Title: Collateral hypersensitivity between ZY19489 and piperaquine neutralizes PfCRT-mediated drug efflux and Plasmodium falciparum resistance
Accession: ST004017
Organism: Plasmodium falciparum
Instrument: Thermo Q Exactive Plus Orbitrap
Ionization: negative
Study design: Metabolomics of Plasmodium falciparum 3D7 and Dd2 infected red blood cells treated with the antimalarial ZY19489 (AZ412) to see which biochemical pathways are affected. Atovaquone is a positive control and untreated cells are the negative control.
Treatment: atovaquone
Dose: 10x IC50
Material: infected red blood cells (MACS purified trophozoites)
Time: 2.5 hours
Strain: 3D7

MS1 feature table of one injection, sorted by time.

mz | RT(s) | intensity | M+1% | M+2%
451.356 | 1303 | 1.6e5 | 29 | -
470.398 | 1303 | 1.3e5 | 28 | -
478.319 | 1303 | 6.8e4 | - | -
510.418 | 1304 | 7.2e4 | - | -
442.367 | 1304 | 1.6e5 | 25 | -
500.372 | 1304 | 1.3e5 | - | -
339.292 | 1304 | 1.1e5 | - | -
425.377 | 1304 | 6.8e4 | - | -
425.268 | 1304 | 6.6e4 | - | -
484.341 | 1304 | 5.4e4 | - | -
272.224 | 1305 | 4.9e5 | 17 | -
378.249 | 1305 | 8.9e4 | - | -
478.392 | 1305 | 8.5e4 | - | -
425.260 | 1305 | 8.0e4 | - | -
499.341 | 1305 | 7.2e4 | - | -
377.283 | 1305 | 7.2e4 | - | -
556.472 | 1305 | 6.7e4 | - | -
426.372 | 1305 | 6.3e4 | - | -
519.401 | 1306 | 5.2e5 | 25 | -
509.364 | 1306 | 4.5e5 | 23 | -
495.380 | 1306 | 3.6e5 | 24 | -
518.405 | 1306 | 2.8e5 | - | -
522.286 | 1306 | 2.1e5 | 25 | -
334.242 | 1306 | 1.1e5 | - | -
295.240 | 1306 | 7.3e4 | - | -
827.761 | 1306 | 7.2e4 | 61 | -
769.506 | 1306 | 7.0e4 | 53 | -
317.261 | 1306 | 6.9e4 | - | -
561.448 | 1307 | 7.4e4 | - | -
606.451 | 1307 | 6.1e4 | - | -
483.346 | 1307 | 4.3e5 | 26 | -
554.493 | 1307 | 2.1e5 | 37 | -
517.441 | 1307 | 1.1e5 | 31 | -
428.315 | 1308 | 4.3e5 | 23 | -
552.440 | 1308 | 6.6e4 | - | -
423.361 | 1308 | 6.4e4 | - | -
345.283 | 1309 | 3.3e5 | 19 | -
459.338 | 1309 | 1.2e5 | 33 | 28
344.287 | 1309 | 7.6e4 | - | -
511.414 | 1309 | 5.8e4 | - | -
365.269 | 1309 | 5.4e4 | - | -
339.303 | 1309 | 2.8e5 | 21 | -
389.291 | 1309 | 9.0e4 | - | -
304.230 | 1310 | 2.3e5 | 19 | -
299.260 | 1310 | 1.2e5 | - | -
575.464 | 1310 | 1.0e5 | 35 | -
531.457 | 1310 | 5.2e5 | 31 | 5
579.477 | 1310 | 1.6e5 | 40 | -
447.363 | 1310 | 1.4e5 | 25 | -
530.461 | 1310 | 1.3e5 | - | -
565.428 | 1310 | 9.5e4 | 30 | -
551.443 | 1310 | 7.9e4 | - | -
596.576 | 1311 | 1.4e5 | 38 | -
359.293 | 1311 | 1.4e5 | 23 | -
559.435 | 1312 | 1.4e5 | 31 | -
496.378 | 1312 | 7.4e4 | - | -
535.450 | 1312 | 5.4e4 | - | -
450.325 | 1312 | 5.3e4 | - | -
297.245 | 1313 | 2.3e5 | 19 | -
365.283 | 1313 | 1.1e5 | - | -
392.330 | 1313 | 6.9e4 | - | -
425.304 | 1313 | 1.3e5 | 25 | -
408.314 | 1313 | 1.0e5 | 25 | -
382.298 | 1314 | 3.1e5 | 25 | -
351.223 | 1315 | 2.6e5 | 18 | -
343.268 | 1315 | 1.8e5 | 20 | -
447.326 | 1315 | 9.3e4 | 28 | -
346.240 | 1316 | 1.5e5 | 20 | -
433.359 | 1316 | 7.8e4 | - | -
614.514 | 1316 | 5.2e4 | - | -
521.398 | 1317 | 2.2e5 | 30 | -
445.323 | 1317 | 1.0e5 | 27 | -
538.461 | 1317 | 6.7e4 | - | -
445.359 | 1317 | 6.1e4 | - | -
363.254 | 1317 | 6.0e4 | - | -
500.325 | 1317 | 5.4e4 | - | -
484.378 | 1317 | 4.4e5 | 28 | -
321.212 | 1318 | 3.4e5 | 17 | -
327.256 | 1318 | 2.4e5 | 20 | -
406.346 | 1318 | 1.7e5 | 26 | -
476.281 | 1318 | 1.2e5 | 25 | 29
509.434 | 1318 | 8.1e4 | 31 | -
393.351 | 1318 | 7.1e4 | - | -
431.343 | 1318 | 1.8e5 | 24 | 29
458.362 | 1318 | 5.6e4 | - | -
485.362 | 1319 | 3.8e5 | 28 | -
323.272 | 1319 | 8.8e4 | - | -
461.318 | 1319 | 5.9e4 | - | -
514.380 | 1319 | 5.4e4 | - | -
444.346 | 1320 | 1.2e5 | 20 | -
431.306 | 1320 | 9.6e4 | - | -
455.351 | 1320 | 2.5e5 | 27 | -
317.213 | 1321 | 3.1e5 | - | -
299.260 | 1321 | 1.1e5 | - | -
363.223 | 1321 | 1.0e5 | - | -
528.476 | 1321 | 1.9e5 | 29 | -
336.256 | 1322 | 8.7e4 | - | -
338.272 | 1322 | 6.8e4 | - | -
539.445 | 1322 | 6.5e4 | - | -
498.357 | 1323 | 1.2e5 | - | -
318.217 | 1323 | 7.4e4 | - | -
823.765 | 1323 | 5.2e4 | - | -
503.425 | 1323 | 1.4e5 | 27 | -
759.668 | 1323 | 9.7e4 | 54 | -
605.415 | 1323 | 8.1e4 | - | -
470.434 | 1323 | 6.4e4 | - | -
343.298 | 1323 | 6.3e4 | - | -
586.518 | 1323 | 5.8e4 | - | -
855.792 | 1324 | 4.4e5 | 56 | 15
877.773 | 1324 | 2.2e5 | 53 | 19
771.522 | 1324 | 1.4e5 | 46 | -
625.339 | 1324 | 1.3e5 | 27 | -
531.424 | 1324 | 8.7e4 | - | -
428.379 | 1324 | 6.8e4 | - | -
485.352 | 1324 | 5.8e4 | - | -
561.408 | 1324 | 1.4e5 | - | -
560.412 | 1324 | 1.2e5 | - | -
493.401 | 1324 | 1.0e5 | - | -
547.432 | 1324 | 7.9e4 | 35 | -
604.419 | 1324 | 7.7e4 | - | -
321.245 | 1324 | 6.3e4 | - | -
795.522 | 1324 | 5.7e4 | 43 | -
387.325 | 1326 | 1.2e5 | - | -
630.526 | 1326 | 8.4e4 | 37 | -
569.512 | 1326 | 2.0e5 | 19 | -
297.245 | 1326 | 1.9e5 | 18 | -
783.698 | 1326 | 8.1e4 | 48 | -
391.276 | 1327 | 3.5e5 | 22 | 29
481.403 | 1327 | 2.1e5 | 27 | -
758.501 | 1327 | 7.1e4 | 42 | -
329.193 | 1327 | 5.4e4 | - | -
455.424 | 1327 | 2.9e5 | 28 | -
401.304 | 1327 | 1.4e5 | 24 | -
354.267 | 1327 | 1.0e5 | - | -
517.441 | 1327 | 7.2e4 | - | -
395.249 | 1329 | 1.7e5 | 22 | -
414.289 | 1329 | 1.4e5 | 22 | -
373.309 | 1329 | 1.1e5 | 24 | -
365.283 | 1330 | 8.1e4 | - | -
483.383 | 1330 | 4.0e5 | 26 | -
482.399 | 1330 | 1.9e5 | 30 | -
478.393 | 1331 | 1.8e5 | 26 | -
306.245 | 1331 | 6.3e4 | - | -
589.407 | 1331 | 5.9e4 | - | -
492.408 | 1332 | 4.2e5 | 33 | 6
269.250 | 1332 | 2.6e5 | 19 | -
497.398 | 1332 | 2.2e5 | 28 | -
444.347 | 1332 | 1.7e5 | 22 | -
411.325 | 1332 | 3.1e5 | 26 | -
466.367 | 1332 | 1.5e5 | 28 | -
571.446 | 1332 | 1.1e5 | 25 | -
582.451 | 1332 | 8.8e4 | 33 | -
447.346 | 1334 | 1.7e5 | 23 | -
299.261 | 1335 | 1.3e5 | 20 | -
441.409 | 1335 | 1.2e5 | 33 | -
445.359 | 1335 | 6.8e4 | - | -
469.403 | 1336 | 5.1e5 | 31 | 4
424.271 | 1336 | 7.7e4 | - | -
380.263 | 1336 | 1.2e5 | 21 | -
435.362 | 1336 | 1.1e5 | 26 | -
376.324 | 1336 | 6.4e4 | - | -
380.283 | 1337 | 1.3e5 | 24 | -
523.414 | 1337 | 1.3e5 | 32 | -
439.276 | 1337 | 1.1e5 | - | -
510.419 | 1337 | 7.3e4 | - | -
472.378 | 1337 | 1.5e5 | 25 | -
773.531 | 1337 | 5.5e4 | 39 | -
289.221 | 1339 | 4.0e5 | 15 | -
333.228 | 1339 | 1.9e5 | 15 | -
309.206 | 1339 | 1.6e5 | 18 | -
460.321 | 1339 | 1.1e5 | 28 | -
326.272 | 1339 | 1.1e5 | 22 | -
288.224 | 1339 | 9.9e4 | - | -
332.232 | 1339 | 8.9e4 | - | -
454.356 | 1339 | 3.6e5 | 27 | -
311.297 | 1339 | 1.6e5 | 22 | -
323.191 | 1339 | 9.0e4 | - | -
552.477 | 1339 | 6.7e4 | 39 | -
469.440 | 1340 | 3.7e5 | 29 | -
447.339 | 1340 | 1.8e5 | 23 | 23
430.331 | 1340 | 1.2e5 | 25 | -
531.457 | 1340 | 9.1e4 | 28 | -
495.346 | 1340 | 5.6e4 | - | -
339.303 | 1341 | 1.4e5 | 20 | -
301.219 | 1341 | 8.8e4 | 22 | -
361.221 | 1341 | 8.4e4 | - | -
299.203 | 1342 | 3.2e5 | 21 | -
464.341 | 1343 | 6.8e4 | - | -
371.330 | 1343 | 7.7e4 | - | -
430.376 | 1343 | 6.8e4 | - | -
483.302 | 1343 | 5.9e4 | - | -
341.282 | 1344 | 1.6e5 | 20 | -
387.325 | 1345 | 4.0e5 | 24 | -
327.303 | 1345 | 9.0e4 | 23 | -
399.306 | 1346 | 2.9e5 | - | -
443.313 | 1346 | 1.3e5 | 25 | -
398.309 | 1346 | 5.8e4 | - | -
277.218 | 1346 | 2.6e5 | 19 | -
571.446 | 1346 | 1.4e5 | 29 | -
442.316 | 1346 | 5.6e4 | - | -
579.309 | 1347 | 2.4e5 | 32 | -
555.288 | 1347 | 1.7e5 | - | -
649.250 | 1347 | 1.4e5 | - | -
578.313 | 1347 | 1.3e5 | - | -
426.325 | 1347 | 1.1e5 | 28 | -
947.577 | 1347 | 6.6e4 | 61 | -
